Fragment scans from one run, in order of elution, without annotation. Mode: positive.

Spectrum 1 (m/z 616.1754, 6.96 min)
strong (>30%): 616.1754
medium (5-30%): 171.1524 184.0785 373.7083 468.3842 557.1642 558.1689 614.1785
weak (<5%): 85.1052 130.9731 144.0885 159.9645 164.9325 206.0970 223.1319 253.0783 279.0186 301.0289 303.1190 322.3418 343.2080 355.0148 371.1664 459.2357 467.2104 473.1933 475.1238 475.2018 498.1485 518.3227 555.1712 559.2471 567.1489 591.1529 602.1897 606.6223

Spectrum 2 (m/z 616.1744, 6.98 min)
strong (>30%): 616.1754
medium (5-30%): 149.1015 163.0465 164.9965 184.0795 200.9052 266.2877 266.9239 300.9050 304.0649 308.0886 332.2205 335.3728 341.1859 375.2684 505.3513 510.7256 557.1624 558.1659 590.2211 613.8610 614.1871
weak (<5%): 164.9267 209.1389 245.1568 342.2111 497.1601 512.1776 544.1583 559.1678 559.3453 561.2756 561.7372 562.8450 613.4917 614.1221

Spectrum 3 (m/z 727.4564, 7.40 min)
strong (>30%): 727.4562
medium (5-30%): 150.0909 177.1171 179.1227 184.0736 209.1158 231.1243 240.1406 249.1128 262.1132 269.0813 328.2432 330.1764 341.3069 342.3065 353.2830 354.2664 379.2742 385.2282 406.2159 452.6780 467.3267 487.2811 539.3962 541.3555 547.3662 578.2188 579.5149 592.2437 618.9342 627.2256 658.1606 682.3579 691.3132 710.0822 723.4705

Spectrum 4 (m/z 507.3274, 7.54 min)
strong (>30%): 507.3283
medium (5-30%): 129.0625 133.0720 134.0643 142.9407 143.0572 155.0700 158.9404 164.9325 165.1700 171.0692 184.1104 210.1000 216.1737 230.1130 243.1191 262.1710 293.2066 305.1957 341.2076 341.3178 347.1709 348.2532 356.7812 364.1822 367.0823 368.3211 368.3478 391.1379 406.1116 408.8522 421.2326 448.2732 451.3593 461.2757 505.3569

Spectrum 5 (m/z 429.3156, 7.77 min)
strong (>30%): 429.3167
medium (5-30%): 118.0727 123.1234 145.0347 159.0831 164.9502 171.0847 186.9259 317.2547 324.3351 328.0807 343.1930 357.0249 359.7645 369.3821 371.1837
weak (<5%): 95.0948 198.0721 200.1280 250.1048 296.8872 311.1380 313.1433 325.3274 327.0985 365.2827 393.2200 406.7363 424.3910 427.2994

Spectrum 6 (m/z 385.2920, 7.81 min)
strong (>30%): 324.3258 385.2910
medium (5-30%): 97.0724 107.8961 109.1115 131.0983 137.1009 166.9374 175.1543 182.9229 183.0708 187.1762 188.7869 210.9075 215.0267 217.0602 222.0258 239.1251 240.8835 251.0491 269.2802 281.1211 288.1941 299.2795 312.0823 323.8247 325.3312 326.3336 337.2098 373.2436 381.8917 382.3153 383.2175
weak (<5%): 229.0950 290.9848 327.0845

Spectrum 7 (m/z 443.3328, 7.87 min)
strong (>30%): 443.3310
medium (5-30%): 105.0026 114.0388 142.9527 149.1014 155.0676 164.9223 170.0232 173.0875 181.1234 205.1963 233.1595 237.1159 268.9345 293.9867 296.7436 309.2059 322.2635 325.1353 333.1122 366.2374 378.2953 385.1461 386.2236 399.2468 402.1834
weak (<5%): 165.0883 167.9611 301.1808 385.2193 441.4560

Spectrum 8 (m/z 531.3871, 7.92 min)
strong (>30%): 143.0228 531.3848
medium (5-30%): 85.1089 105.0067 115.0303 133.0399 137.1033 159.1209 164.9325 171.1031 183.0815 229.0890 230.1191 237.1159 247.2057 247.9783 255.0872 280.0490 292.2034 299.8472 305.2513 323.6566 328.9097 331.2210 333.1303 351.1974 356.2783 359.1958 366.8958 387.2519 401.2511 410.2804 439.3160 471.3316 505.3040 529.4106

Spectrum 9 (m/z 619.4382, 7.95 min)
strong (>30%): 184.0756 619.4373
medium (5-30%): 93.0687 107.0924 125.0032 153.0961 153.1601 158.9680 161.0246 165.1240 179.0720 185.0891 232.8985 237.1104 240.1281 262.9956 272.9031 290.2043 291.2221 319.2799 331.2607 345.1958 347.2634 349.2332 352.1479 356.1451 371.1841 376.2411 377.2443 414.9602 480.4334 524.3684 537.3849 557.1531 582.2406 617.1895

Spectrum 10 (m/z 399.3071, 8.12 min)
strong (>30%): 399.3087
medium (5-30%): 139.0958 154.8821 160.9996 162.0606 164.9326 184.0862 200.9757 207.1715 225.0991 231.0579 232.1258 248.1600 264.2642 272.0765 283.2717 284.0518 285.1105 296.2935 315.1980 319.3086 323.1926 325.2143 337.3086 341.1895 343.2267 345.2404 347.3082 397.1961 397.2328 397.3744

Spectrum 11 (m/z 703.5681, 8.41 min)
strong (>30%): 184.0764
medium (5-30%): 125.0081 138.0592 147.0624 185.0836 186.0088 214.9277 217.0515 222.8917 230.9915 232.8957 252.1591 295.2254 297.0110 327.1099 337.2137 341.3034 343.2305 347.2490 364.2432 374.2200 377.2987 381.0767 391.2484 409.2024 444.2423 448.2567 452.2132 544.2457 562.4254 567.1353 636.2492 638.4222 646.3406 701.2693 701.4483

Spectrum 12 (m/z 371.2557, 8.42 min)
strong (>30%): 324.3244
medium (5-30%): 72.9646 93.0784 93.0976 95.0931 105.0414 105.0760 109.1074 118.9731 156.1761 174.1090 188.1212 217.0457 217.1043 233.1051 259.1353 262.1423 266.9987 267.2910 280.3087 286.0118 286.7182 312.3249 315.1805 325.3257 325.9290 326.3380 338.1453 357.1421 369.4204
weak (<5%): 270.3023 369.3867

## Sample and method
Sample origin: Mus musculus
Mass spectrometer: maXis
Study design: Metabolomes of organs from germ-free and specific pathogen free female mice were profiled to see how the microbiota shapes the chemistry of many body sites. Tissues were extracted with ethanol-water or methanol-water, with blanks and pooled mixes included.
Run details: genotype: specific pathogen free; method: extraction ethanol-water (9:1); C18 positive ESI; health: healthy; sex: female; extract: ethanol-water (9:1)
Title: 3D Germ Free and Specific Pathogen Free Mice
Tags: mouse
